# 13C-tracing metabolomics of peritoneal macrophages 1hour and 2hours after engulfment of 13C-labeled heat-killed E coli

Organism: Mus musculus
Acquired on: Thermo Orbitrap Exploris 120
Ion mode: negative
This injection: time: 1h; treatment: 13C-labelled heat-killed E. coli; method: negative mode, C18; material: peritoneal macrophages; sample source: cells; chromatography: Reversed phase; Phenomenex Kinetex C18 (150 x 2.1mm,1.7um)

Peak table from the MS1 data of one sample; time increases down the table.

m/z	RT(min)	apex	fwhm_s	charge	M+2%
528.254	2.37	1.0e5	2	-	-
213.186	2.38	5.1e5	3	-	-
807.502	2.38	3.7e5	2	-	-
685.463	2.38	1.9e5	4	-	-
680.472	2.38	1.8e5	6	-	-
866.591	2.38	1.5e5	2	-	-
417.268	2.38	1.3e5	2	-	-
603.352	2.38	1.3e5	3	-	-
155.002	2.38	5.4e5	35	-	-
687.476	2.38	2.0e5	3	2	-
505.375	2.38	5.7e5	2	1	-
607.443	2.38	3.5e5	2	-	-
618.484	2.38	1.9e5	9	-	-
71.014	2.38	1.9e5	6	-	-
335.236	2.38	1.4e5	2	-	-
519.240	2.38	1.2e5	2	-	-
365.244	2.39	2.0e5	5	-	-
284.268	2.39	1.5e5	8	-	-
160.911	2.39	1.3e5	3	-	-
317.226	2.39	4.5e5	2	-	-
909.550	2.39	3.7e5	2	1	-
241.073	2.39	2.9e5	13	-	-
712.486	2.39	2.2e5	11	-	-
319.222	2.39	2.2e5	1	-	-
88.004	2.39	1.8e5	22	-	-
404.139	2.39	1.3e5	5	-	-
521.220	2.40	6.3e5	27	-	-
326.188	2.40	4.2e5	8	-	-
291.200	2.40	3.2e5	7	-	-
698.973	2.40	3.1e5	6	2	-
819.551	2.40	2.7e5	6	-	-
509.337	2.40	2.3e5	2	-	-
309.174	2.40	2.1e5	12	-	-
893.554	2.40	2.0e5	1	-	-
419.133	2.40	1.4e5	6	-	-
766.517	2.40	1.3e5	5	-	-
687.539	2.40	1.2e5	1	-	-
566.248	2.40	1.2e5	2	-	-
601.524	2.40	1.2e5	2	-	-
849.647	2.40	1.2e5	2	-	-
90.059	2.40	1.1e5	6	-	-
429.214	2.40	5.1e5	7	-	-
517.261	2.40	4.1e5	12	-	-
871.549	2.40	3.1e5	2	-	-
724.529	2.40	2.8e5	3	-	-
673.563	2.40	2.6e5	2	-	-
458.261	2.40	2.1e5	4	-	-
281.249	2.40	1.7e5	2	-	-
857.675	2.40	1.6e5	4	-	-
157.123	2.40	1.4e5	5	-	-
439.256	2.40	1.4e5	1	-	-
367.250	2.40	1.4e5	1	-	-
788.524	2.40	1.2e5	2	-	-
389.340	2.40	1.2e5	3	-	-
337.143	2.41	2.5e5	2	-	-
872.695	2.41	1.7e5	8	-	-
180.034	2.41	1.6e5	16	-	-
539.391	2.41	1.5e5	6	-	-
272.231	2.41	1.3e5	3	-	-
380.248	2.41	1.1e5	3	-	-
129.056	2.41	1.0e5	2	-	-
785.515	2.41	9.1e4	1	-	-
413.166	2.41	9.0e4	1	-	-
297.244	2.41	5.6e5	5	-	-
135.945	2.41	5.2e5	31	-	-
91.317	2.41	2.2e5	2	-	-
116.972	2.41	1.5e5	3	-	-
561.438	2.41	1.1e5	1	-	-
116.930	2.42	4.7e5	2	-	-
595.372	2.42	1.8e5	2	-	-
641.573	2.42	1.1e5	2	-	-
444.262	2.42	3.7e5	17	-	-
417.208	2.42	1.6e5	3	-	-
128.035	2.42	1.6e5	2	-	-
443.268	2.42	1.3e5	9	-	-
333.220	2.42	1.2e5	2	-	-
375.278	2.42	3.2e5	7	-	-
698.471	2.42	2.7e5	5	-	-
248.582	2.42	2.2e5	15	-	-
269.212	2.42	2.2e5	2	-	-
745.503	2.42	1.5e5	3	-	-
756.530	2.42	1.3e5	3	-	-
656.459	2.42	1.2e5	2	-	-
673.463	2.43	3.4e5	8	-	-
483.041	2.43	2.8e5	2	-	-
369.301	2.43	2.8e5	3	-	-
612.331	2.43	1.5e5	4	-	-
305.203	2.43	1.5e5	3	-	-
530.302	2.43	1.1e5	2	-	-
795.535	2.43	1.0e5	2	-	-
468.234	2.43	9.1e4	2	-	-
351.231	2.43	1.8e5	6	-	-
545.264	2.43	1.7e5	2	-	-
660.382	2.43	1.3e5	2	-	-
307.200	2.43	1.2e5	2	-	-
240.077	2.43	1.1e5	3	-	-
771.518	2.44	6.4e5	1	1	-
78.919	2.44	6.3e5	49	-	-
225.186	2.44	3.4e5	2	-	-
402.142	2.44	2.6e5	8	-	-
236.096	2.44	2.3e5	10	-	-
591.335	2.44	2.3e5	3	-	-
555.482	2.44	2.0e5	4	-	-
343.181	2.44	1.4e5	5	-	-
365.240	2.44	1.3e5	3	-	-
763.512	2.44	1.3e5	3	-	-
843.539	2.44	6.2e5	2	1	-
700.528	2.44	1.2e5	2	-	-
871.534	2.45	3.0e5	1	1	-
299.202	2.45	2.4e5	2	-	-
352.202	2.45	2.0e5	4	-	-
199.007	2.45	1.6e5	7	-	-
821.533	2.45	3.4e5	1	1	-
518.281	2.45	1.4e5	4	-	-
821.647	2.45	1.3e5	2	-	-
448.239	2.45	1.1e5	2	-	-
686.470	2.46	2.8e5	6	-	-
149.995	2.46	1.7e5	8	-	-
895.570	2.46	1.5e5	2	-	-
327.181	2.46	1.5e5	3	-	-
140.986	2.46	1.5e5	3	-	-
158.912	2.46	1.5e5	4	-	-
194.906	2.46	1.4e5	2	-	-
411.288	2.46	1.1e5	2	-	-
157.863	2.46	1.1e5	2	-	-
161.022	2.46	1.1e5	2	-	-
649.303	2.46	1.7e5	6	-	-
367.250	2.46	1.6e5	4	-	-
256.236	2.46	1.5e5	3	-	-
160.937	2.46	1.5e5	5	-	-
681.550	2.46	1.3e5	4	-	-
154.869	2.46	1.2e5	4	-	-
369.268	2.47	5.2e5	4	-	-
377.273	2.47	1.4e5	2	-	-
595.370	2.47	1.2e5	1	-	-
313.239	2.47	8.9e4	4	-	-
499.250	2.47	1.7e5	4	-	-
747.518	2.47	1.6e5	2	-	-
365.290	2.47	1.5e5	2	-	-
112.999	2.47	1.3e5	18	-	-
790.553	2.47	1.3e5	2	-	-
126.905	2.47	1.2e5	6	-	-
545.264	2.47	1.1e5	2	-	-
365.249	2.47	6.6e5	12	-	-
792.555	2.47	3.6e5	18	-	-
565.245	2.47	3.4e5	14	-	-
447.245	2.47	3.0e5	6	-	-
685.463	2.47	1.9e5	2	-	-
822.578	2.47	1.8e5	10	-	-
845.634	2.47	1.8e5	4	-	-
525.375	2.47	1.7e5	5	-	-
178.067	2.47	1.7e5	1	-	-
101.024	2.47	1.5e5	13	-	-
625.212	2.47	1.5e5	2	-	-
702.542	2.47	1.3e5	5	-	-
667.314	2.47	1.3e5	4	-	-
457.258	2.48	6.4e5	45	-	-
447.236	2.48	6.1e5	24	-	-
491.191	2.48	5.1e5	24	-	-
277.184	2.48	5.0e5	39	-	-
819.493	2.48	3.1e5	3	-	-
366.217	2.48	2.8e5	4	-	-
110.976	2.48	2.5e5	20	-	-
580.361	2.48	1.7e5	5	-	-
545.210	2.48	1.2e5	3	-	-
790.539	2.48	1.2e5	2	-	-
781.573	2.48	1.2e5	2	-	-
862.555	2.48	1.0e5	2	-	-
712.988	2.48	2.2e5	26	-	-
522.221	2.48	1.8e5	9	-	-
591.334	2.48	1.8e5	3	-	-
759.504	2.48	1.5e5	2	-	-
135.042	2.48	1.4e5	4	-	-
128.035	2.48	1.4e5	2	-	-
743.543	2.49	4.3e5	26	-	-
93.021	2.49	2.0e5	10	-	-
482.334	2.49	2.0e5	3	-	-
443.222	2.49	1.7e5	2	-	-
840.571	2.49	1.6e5	6	-	-
849.644	2.49	1.4e5	4	-	-
647.466	2.49	1.0e5	6	-	-
367.246	2.49	5.0e5	15	-	-
185.028	2.49	4.6e5	16	-	-
312.172	2.49	4.4e5	17	-	-
818.488	2.49	3.9e5	3	-	-
462.299	2.49	2.8e5	4	-	-
740.538	2.49	2.6e5	6	-	-
251.096	2.49	2.6e5	4	-	-
285.244	2.49	2.5e5	2	-	-
797.533	2.49	1.8e5	2	-	-
733.434	2.49	1.7e5	6	-	-
313.165	2.49	1.7e5	9	-	-
779.571	2.49	1.5e5	11	-	-
492.193	2.49	1.4e5	9	-	-
688.581	2.49	1.3e5	6	-	-
393.278	2.49	1.3e5	3	-	-
127.341	2.49	1.2e5	11	-	-
866.591	2.49	1.1e5	4	-	-
819.539	2.49	1.1e5	2	-	-
731.486	2.49	9.7e4	1	-	-
248.080	2.50	6.5e5	20	-	-
213.186	2.50	6.1e5	2	-	-
134.897	2.50	4.7e5	1	-	-
97.328	2.50	4.0e5	2	-	-
91.317	2.50	2.9e5	6	-	-
488.270	2.50	2.5e5	2	-	-
137.941	2.50	2.4e5	14	-	-
537.394	2.50	2.0e5	10	-	-
680.471	2.50	1.8e5	4	-	-
457.275	2.50	1.8e5	2	-	-
623.215	2.50	1.7e5	8	-	-
704.568	2.50	1.6e5	2	-	-
648.308	2.50	1.5e5	3	-	-
389.254	2.50	1.4e5	2	-	-
383.317	2.50	1.2e5	1	-	-
780.519	2.50	1.0e5	5	-	-
543.482	2.50	3.9e5	3	-	-
426.188	2.50	2.5e5	2	-	-
239.060	2.50	2.1e5	2	-	-
479.118	2.50	1.6e5	6	-	-
748.570	2.50	1.2e5	1	-	-
468.234	2.50	1.1e5	4	-	-
497.093	2.51	4.4e5	1	-	-
845.555	2.51	2.9e5	2	-	-
499.090	2.51	1.9e5	1	-	-
762.528	2.51	1.5e5	4	-	-
240.077	2.51	1.3e5	1	-	-
80.975	2.51	1.1e5	4	-	-
305.216	2.51	1.0e5	5	-	-
110.811	2.51	9.6e4	3	-	-
337.234	2.51	6.6e5	35	-	-
177.913	2.51	3.9e5	8	-	-
278.050	2.51	1.5e5	2	-	-
717.527	2.51	1.0e5	4	-	-
769.503	2.51	4.3e5	2	1	-
723.497	2.51	2.2e5	14	-	-
820.545	2.51	1.9e5	14	-	-
575.175	2.51	1.8e5	2	-	-
844.606	2.51	1.6e5	8	-	-
185.075	2.51	1.6e5	7	-	-
822.650	2.51	9.5e4	2	-	-
551.131	2.52	4.6e5	2	1	32
97.328	2.52	3.3e5	4	-	-
509.337	2.52	2.7e5	5	-	-
339.291	2.52	2.4e5	2	-	-
447.244	2.52	2.3e5	3	-	-
784.513	2.52	1.4e5	2	-	-
132.954	2.52	1.4e5	2	-	-
823.581	2.52	1.3e5	4	-	-
666.319	2.52	1.2e5	2	-	-
448.188	2.52	1.1e5	3	-	-
173.046	2.52	1.1e5	5	-	-
448.239	2.52	8.9e4	2	-	-
573.326	2.52	8.7e4	2	-	-
459.255	2.52	2.8e5	23	-	-
656.459	2.52	1.6e5	4	-	-
686.973	2.52	1.6e5	11	-	-
159.942	2.52	1.3e5	1	-	-
147.959	2.52	1.2e5	3	-	-
513.238	2.52	1.1e5	2	-	-
521.397	2.53	1.8e5	4	-	-
377.086	2.53	1.6e5	5	-	-
757.524	2.53	1.6e5	1	-	-
781.573	2.53	1.2e5	1	-	-
493.188	2.53	2.9e5	3	-	-
91.317	2.53	2.7e5	2	-	-
509.386	2.53	2.7e5	6	-	-
136.899	2.53	1.7e5	7	-	-
382.264	2.53	1.5e5	5	-	-
670.300	2.53	1.5e5	3	-	-
547.235	2.53	1.2e5	4	-	-
708.958	2.53	1.2e5	2	-	-
80.002	2.53	1.1e5	4	-	-
823.550	2.54	4.6e5	2	1	-
187.098	2.54	2.1e5	5	-	-
266.151	2.54	1.7e5	8	-	-
160.937	2.54	1.6e5	4	-	-
369.241	2.54	1.4e5	5	-	-
91.816	2.54	1.2e5	12	-	-
273.075	2.54	2.1e5	6	-	-
332.174	2.54	1.5e5	1	-	-
711.479	2.55	2.5e5	6	-	-
389.281	2.55	1.7e5	11	-	-
700.483	2.55	1.4e5	2	-	-
140.986	2.55	1.3e5	6	-	-
158.937	2.55	1.3e5	10	-	-
744.547	2.55	1.2e5	4	-	-
335.021	2.55	9.8e4	2	-	-
394.333	2.55	9.3e4	1	-	-
240.077	2.55	8.8e4	1	-	-
79.943	2.55	2.4e5	2	-	-
98.618	2.55	1.8e5	1	-	-
221.389	2.55	1.4e5	1	-	-
255.088	2.55	1.3e5	4	-	-
698.973	2.55	1.2e5	2	-	-
525.357	2.55	1.2e5	6	-	-
677.448	2.55	1.1e5	2	-	-
71.014	2.56	1.9e5	10	-	-
194.906	2.56	1.3e5	4	-	-
157.123	2.56	1.3e5	5	-	-
629.368	2.56	1.3e5	6	-	-
125.900	2.56	1.2e5	1	-	-
819.412	2.56	1.1e5	1	-	-
68.996	2.56	4.0e5	1	-	-
363.210	2.56	1.9e5	2	-	-
519.258	2.56	1.7e5	23	-	-
299.259	2.56	1.4e5	2	-	-
168.989	2.56	9.1e4	5	-	-
83.025	2.56	4.7e5	2	-	-
809.519	2.56	2.8e5	2	-	-
171.103	2.56	2.5e5	2	-	-
532.299	2.56	1.8e5	6	-	-
430.216	2.56	1.6e5	4	-	-
871.570	2.56	1.5e5	3	-	-
517.278	2.57	4.3e5	24	1	-
365.250	2.57	6.6e5	9	-	-
530.302	2.57	6.1e5	7	-	-
91.317	2.57	3.0e5	4	-	-
540.330	2.57	1.8e5	3	-	-
135.042	2.57	1.4e5	4	-	-
284.268	2.57	1.1e5	2	-	-
372.294	2.57	9.5e4	2	-	-
685.464	2.58	2.3e5	3	-	-
521.397	2.58	1.9e5	3	-	-
705.471	2.58	1.3e5	4	-	-
762.527	2.58	1.3e5	2	-	-
775.548	2.58	1.2e5	7	-	-
134.865	2.58	1.2e5	5	-	-
271.228	2.58	1.1e5	2	-	-
701.538	2.58	1.0e5	2	-	-
365.300	2.58	9.1e4	2	-	-
110.811	2.58	8.8e4	3	-	-
554.346	2.58	2.5e5	4	-	-
509.337	2.58	2.4e5	2	-	-
420.154	2.58	2.2e5	2	-	-
773.633	2.58	1.5e5	6	-	-
249.078	2.58	1.2e5	3	-	-
91.816	2.58	1.2e5	3	-	-
700.529	2.58	9.7e4	2	-	-
341.043	2.58	8.2e4	2	-	-
408.269	2.59	3.0e5	3	-	-
724.527	2.59	1.6e5	8	-	-
777.564	2.59	1.6e5	7	-	-
700.483	2.59	1.5e5	4	-	-
75.009	2.59	1.0e5	4	-	-
501.230	2.59	1.0e5	2	-	-
411.234	2.59	7.1e4	3	-	-
509.387	2.59	2.8e5	7	-	-
531.305	2.59	1.9e5	5	-	-
309.174	2.59	1.7e5	8	-	-
729.563	2.59	1.6e5	13	-	-
840.569	2.59	1.5e5	11	-	-
167.837	2.59	1.5e5	19	-	-
455.268	2.59	1.2e5	7	-	-
802.559	2.59	1.1e5	3	-	-
417.208	2.59	8.5e4	2	-	-
241.217	2.60	3.2e5	2	-	-
125.900	2.60	1.6e5	8	-	-
612.386	2.60	1.5e5	9	-	-
467.300	2.60	1.0e5	2	-	-
129.056	2.60	1.0e5	2	-	-
687.461	2.60	2.5e5	6	1	-
767.520	2.60	1.5e5	4	-	-
437.305	2.60	1.3e5	2	-	-
513.238	2.60	1.2e5	3	-	-
121.016	2.60	1.2e5	2	-	-
522.221	2.60	9.8e4	4	-	-
612.261	2.60	9.8e4	3	-	-
331.284	2.60	9.7e4	2	-	-
823.646	2.60	8.5e4	4	-	-
680.973	2.60	1.9e5	6	-	-
571.513	2.60	1.1e5	2	-	-
771.519	2.61	2.6e5	3	-	-
665.317	2.61	2.4e5	33	-	-
591.334	2.61	2.3e5	2	-	-
504.211	2.61	1.6e5	7	-	-
297.244	2.61	1.1e5	2	-	-
100.934	2.61	1.2e5	6	-	-
871.570	2.62	3.3e5	2	1	-
844.606	2.62	1.1e5	2	-	-
97.579	2.62	9.0e4	2	-	-
773.534	2.62	6.3e5	1	1	-
503.209	2.62	6.2e5	26	-	-
389.296	2.62	5.4e5	10	-	-
897.586	2.62	3.8e5	3	1	-
91.317	2.62	3.3e5	4	-	-
764.523	2.62	2.0e5	19	-	-
701.539	2.62	2.0e5	2	-	-
704.569	2.62	1.8e5	5	-	-
596.348	2.62	1.6e5	12	-	-
492.192	2.62	1.6e5	2	-	-
127.341	2.62	1.6e5	3	-	-
681.548	2.62	1.1e5	2	-	-
343.177	2.62	1.1e5	2	-	-
625.213	2.62	1.1e5	1	-	-
284.268	2.62	1.1e5	6	-	-
345.168	2.62	1.1e5	1	-	-
369.241	2.62	1.0e5	3	-	-
429.245	2.62	9.5e4	3	-	-
714.508	2.62	9.3e4	2	-	-
